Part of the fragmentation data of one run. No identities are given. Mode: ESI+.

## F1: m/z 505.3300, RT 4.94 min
- abundant (> 33 %): 135.1155	153.1261	171.1382
- less abundant (8–33 %): 154.1309
- low abundance (≤ 8 %): 83.0785	93.0702	107.0769	109.1018	111.0827	112.1213	115.0765	129.1292	136.1317	163.1367	171.0478	172.1389	189.1404	196.1380	199.1616	421.2031

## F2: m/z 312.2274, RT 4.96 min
- abundant (> 33 %): 159.0668	172.0763	175.0618	310.2166	312.2307
- less abundant (8–33 %): 146.0603	158.0602	160.0741	173.0805	174.0513	184.0728	188.0701	196.0741	198.0913	199.0949	200.0974	202.0861	209.0858	210.0927	227.0972	245.1075	263.1164
- low abundance (≤ 8 %): 147.0646	176.0707	186.0846	189.0712	221.1070	228.1107

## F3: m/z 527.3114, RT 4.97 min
- abundant (> 33 %): 211.1295	357.1879	381.2616	527.3181
- less abundant (8–33 %): 169.0432	183.0968	187.0501	200.9971	382.2600
- low abundance (≤ 8 %): 99.0416	119.0765	143.0062	146.9896	191.0209	229.1470	245.1046	256.8682	260.1706	263.1170	267.0398	287.1108	332.1354	336.1552	347.1473	373.2307	383.2732	433.2924	498.1087

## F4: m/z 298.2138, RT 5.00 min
- abundant (> 33 %): 184.0758	298.2181
- less abundant (8–33 %): 159.0680	172.0766	185.0814
- low abundance (≤ 8 %): 132.0793	160.0717	168.0774	170.0572	173.0823	175.0607	183.0672	186.0865	187.0932	198.0938	199.0955

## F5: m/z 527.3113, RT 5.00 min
- abundant (> 33 %): 357.1881	381.2624	527.3188
- less abundant (8–33 %): 211.1317	245.1045	310.0152	382.2636
- low abundance (≤ 8 %): 79.0557	98.9718	169.0426	173.0104	179.1422	185.0165	188.0635	209.0833	245.0347	260.1682	268.1241	282.1854	287.0351	287.1107	300.2220	315.0912	347.2065	379.2578	397.2261	432.2306	525.3016

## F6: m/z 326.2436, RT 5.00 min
- abundant (> 33 %): 324.2324	326.2449
- less abundant (8–33 %): 159.0687	160.0755	172.0772	173.0797	184.0743	198.0933	199.0963
- low abundance (≤ 8 %): 118.0631	120.0452	129.0712	135.0109	146.0607	158.0591	170.0595	174.0852	182.0971	183.0651	185.0793	186.0910	190.0336	197.0812	200.1094	224.1076	226.1272	236.1076	256.1740

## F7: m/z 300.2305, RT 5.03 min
- abundant (> 33 %): 300.2340
- less abundant (8–33 %): 159.0681	172.0756	184.0762	298.2173
- low abundance (≤ 8 %): 160.0712	168.0805	173.0815	185.0823	186.0898	198.0905	214.1200	228.1398

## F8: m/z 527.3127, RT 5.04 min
- abundant (> 33 %): 211.1268	357.1872	381.2618
- less abundant (8–33 %): 169.0481	187.0591	209.0832	212.1281	221.0282	229.1372	263.1207	287.1140	300.2256	305.1253	358.1882	382.2600	415.2230
- low abundance (≤ 8 %): 116.9810	129.0566	173.0135	177.0049	221.1022	227.0194	227.0962	245.1012	269.1060	299.1251	317.1185	409.1836

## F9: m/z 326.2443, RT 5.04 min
- abundant (> 33 %): 172.0749	324.2319	326.2480
- less abundant (8–33 %): 159.0658	160.0734	173.0808	184.0755	198.0902
- low abundance (≤ 8 %): 144.0498	146.0174	155.0808	156.0667	168.0826	170.0594	174.0826	176.0671	182.0976	185.0809	186.1018	187.0944	190.0354	199.0913	200.1058	202.0919	211.0993	212.1047	257.1848	282.1858

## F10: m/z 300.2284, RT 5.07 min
- abundant (> 33 %): 159.0675	172.0749	298.2182
- less abundant (8–33 %): 158.0579	160.0771	168.0827	173.0774	175.0599	184.0759	185.0801	186.0879
- low abundance (≤ 8 %): 146.0636	161.0670	167.0801	170.0551	174.0599	183.0622	183.1829	188.0676	189.0437	198.0796	200.0995	213.1303	214.1109	215.0890	265.0538	284.1629	298.3281

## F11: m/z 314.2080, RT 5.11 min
- abundant (> 33 %): 175.0618	245.1044	314.2116
- less abundant (8–33 %): 146.0606	159.0627	186.0872	187.0596	188.0658	209.0837	227.0911	263.1134	312.2070
- low abundance (≤ 8 %): 98.9726	118.0652	147.0610	174.0556	184.0727	185.0133	185.0884	190.0793	200.0760	202.0909	221.0328	221.0962	228.1019	233.1005	246.1057	255.2973

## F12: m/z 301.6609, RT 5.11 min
- abundant (> 33 %): 159.0689	160.0709	172.0750	173.0775	175.0602	299.2208
- less abundant (8–33 %): 85.0126	104.0512	130.9973	146.0560	146.9973	158.9948	173.0020	184.0640	185.0872	186.0849	188.0698	189.0936	193.8858	199.0588	200.0673	202.0828	215.0891	227.0867	245.1145	258.1057	284.1697	298.2108

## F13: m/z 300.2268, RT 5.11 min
- abundant (> 33 %): 159.0653	172.0731	184.0744	298.2134
- less abundant (8–33 %): 108.0287	160.0699	185.0820	186.0287	245.1045	263.1283
- low abundance (≤ 8 %): 161.0670	162.9737	168.0753	169.0840	174.0852	175.0658	180.0562	188.0722	191.0472	201.0693	207.0513	209.0833	214.0962	217.0717	221.1040	228.1022	233.1005	247.1345

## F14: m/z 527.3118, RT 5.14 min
- abundant (> 33 %): 211.1288	357.1872	381.2621	527.3187
- less abundant (8–33 %): 169.0406	212.1330	287.1139	358.1927	382.2681
- low abundance (≤ 8 %): 83.8646	98.9782	129.9853	140.9859	159.0270	166.9937	203.0115	221.0284	227.0931	263.1204	267.1024	281.1158	305.1389	317.1279	331.1443	332.1355	409.1706	415.2356	433.2499

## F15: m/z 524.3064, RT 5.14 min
- abundant (> 33 %): 211.1338	357.1875	381.2612
- less abundant (8–33 %): 85.0266	134.9930	158.9868	169.0427	171.1367	184.0728	185.0860	187.0581	203.0204	212.1392	217.1225	227.0965	229.1374	245.0333	245.1080	263.0432	281.1158	287.1200	329.1336	331.1429	358.1941	359.3184	409.1706	434.2607	507.3268

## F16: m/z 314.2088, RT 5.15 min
- abundant (> 33 %): 175.0639	186.0581	188.0667	227.0981	245.1060	263.1173	312.2228
- less abundant (8–33 %): 110.9903	146.0608	157.0158	159.0642	174.0571	176.0641	181.0877	184.0788	189.0712	199.0745	203.0541	209.0842	211.0975	213.0747	228.1372	254.1174	303.0739
- low abundance (≤ 8 %): 128.9843	160.0737	187.0074	246.1136

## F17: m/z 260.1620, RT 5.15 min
- abundant (> 33 %): 147.0670	175.0614
- less abundant (8–33 %): 84.0749	146.0675	149.0680	176.0673	188.0693	189.0789	202.0739	258.1366
- low abundance (≤ 8 %): 78.0445	186.0539	203.0900	223.0515	232.9645

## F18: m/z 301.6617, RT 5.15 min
- abundant (> 33 %): 133.0627	159.0672	162.0556	172.0744	175.0594	186.0577	286.1791	299.2221
- less abundant (8–33 %): 146.0638	160.0712	162.1205	165.0063	167.0431	173.0807	174.0517	176.0673	185.0600	187.0581	188.0671	203.0991	214.1181	227.0965	235.0902

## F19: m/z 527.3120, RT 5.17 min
- abundant (> 33 %): 211.1297	357.1877	381.2592	527.3154
- less abundant (8–33 %): 212.1323	358.1893	382.2656
- low abundance (≤ 8 %): 135.1146	158.9948	159.0511	169.0475	182.9933	183.1054	209.0801	214.1087	219.0178	227.0964	263.0436	263.1124	290.1429	305.1239	314.1817	338.2152	352.9071	383.1960	383.2727	391.1422	417.2426

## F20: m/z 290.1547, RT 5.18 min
- abundant (> 33 %): 175.0624	288.1955
- low abundance (≤ 8 %): 71.0463	146.0601	147.0677	153.0240	176.0623	188.0688	189.0715	190.0794	203.0593	207.0239	227.0966	245.1062	263.1170

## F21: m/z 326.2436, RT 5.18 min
- abundant (> 33 %): 159.0670	172.0760	324.2323
- less abundant (8–33 %): 173.0828	184.0759	185.0824	186.0890	198.0922
- low abundance (≤ 8 %): 160.0740	168.0806	183.0713	199.0956	200.1072	210.0960	212.1063	214.1210	224.1025	225.1129	226.1240	240.1376	254.1563	270.1947

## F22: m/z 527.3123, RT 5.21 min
- abundant (> 33 %): 211.1292	357.1869	381.2571	527.3132
- less abundant (8–33 %): 212.1349	313.1135	358.1894	382.2639
- low abundance (≤ 8 %): 72.0481	83.0435	101.0241	136.1165	169.0470	170.9955	179.9705	189.0053	221.1038	245.0312	245.1066	253.1425	263.0414	263.1220	291.0987	305.1335	311.1494	317.1300	377.1872	416.2401

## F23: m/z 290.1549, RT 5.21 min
- abundant (> 33 %): 288.1965
- less abundant (8–33 %): 147.0680	175.0626	188.0679	245.1044
- low abundance (≤ 8 %): 119.0763	143.1051	146.0655	159.0713	161.0426	176.0739	185.0770	187.0681	189.0699	200.0671	202.0917	203.0950	209.0831	221.0659	227.0910	232.1087	263.1166	273.1571	287.1801

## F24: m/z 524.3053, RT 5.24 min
- abundant (> 33 %): 211.1299	357.1907	381.2617
- less abundant (8–33 %): 85.0265	87.0461	98.9770	153.1228	154.1317	158.9914	169.0408	176.9985	196.0750	203.0189	205.0838	209.0846	227.0892	245.1016	293.1904	305.1208	306.2776	313.1167	317.2163	318.1366	335.2203	358.1902	397.2066	409.1626	415.2426

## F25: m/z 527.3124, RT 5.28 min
- abundant (> 33 %): 211.1284	357.1883	381.2593	527.3173
- less abundant (8–33 %): 185.0111	245.1073	382.2641
- low abundance (≤ 8 %): 85.0266	98.9718	169.0465	185.0859	187.0576	207.0238	212.1319	225.0262	245.0367	263.1180	269.1016	287.1171	305.1282	313.1350	331.1400	358.1906	391.1649	397.2226	409.1683	415.2293	433.2467

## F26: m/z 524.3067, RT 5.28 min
- abundant (> 33 %): 191.0208	211.1329	245.1034	263.0435	263.1139	357.1831	381.2641	433.2421
- less abundant (8–33 %): 85.0266	134.9960	153.1254	158.9976	171.1387	185.0835	203.0240	203.0937	209.0796	221.1015	269.1009	281.1339	287.1161	305.1315	313.1307	317.1191	331.1432	391.1626	409.1653	415.2383

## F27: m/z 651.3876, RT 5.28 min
- abundant (> 33 %): 153.1264	171.1366
- less abundant (8–33 %): 135.1150	154.1336	172.1445	293.1230	305.9434	536.7714
- low abundance (≤ 8 %): 83.0784	111.0414	111.1178	147.0668	149.0679	159.0671	163.0714	168.1570	221.0756	229.1083	261.1617	272.0628	275.1150	295.1258	380.8234	408.0559	413.1642	499.5891

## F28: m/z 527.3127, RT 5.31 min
- abundant (> 33 %): 211.1277	357.1858	381.2627	527.3171
- less abundant (8–33 %): 169.0470	185.0166	245.1017	263.1156	305.1303	358.1913	382.2654
- low abundance (≤ 8 %): 116.9852	134.9961	140.9858	177.0009	187.0546	221.0317	245.0384	258.1366	277.1011	299.9968	327.1015	329.1388	352.1293	391.1715	409.1793	423.2665	525.2873

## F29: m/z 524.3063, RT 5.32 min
- abundant (> 33 %): 153.1279	185.0147	211.1293	245.1046	263.1175	357.1851	381.2628
- less abundant (8–33 %): 129.0526	158.9948	170.0552	179.9965	187.0510	209.0803	245.0376	281.1478	287.1197	289.0950	317.1210	323.1249	347.1473	355.2100	397.2166	398.2463	414.1885	415.2550	416.2407	442.4815	521.3273

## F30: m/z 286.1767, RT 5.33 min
- abundant (> 33 %): 175.0611	186.0548	286.1804
- less abundant (8–33 %): 146.0553	187.0529	188.0677	202.0862
- low abundance (≤ 8 %): 104.0513	119.0208	130.0652	147.0635	154.0587	160.0394	174.0517	176.0678	185.0794	189.0789	190.0706	193.1056	198.0981	199.0678	200.0796	201.0777	211.1160	226.0889	230.1129	244.2970	248.1376

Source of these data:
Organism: Pseudomonas aeruginosa
Instrument: microTOF LC
Strain: PA14
Extract: ethyl acetate/methanol
Genotype: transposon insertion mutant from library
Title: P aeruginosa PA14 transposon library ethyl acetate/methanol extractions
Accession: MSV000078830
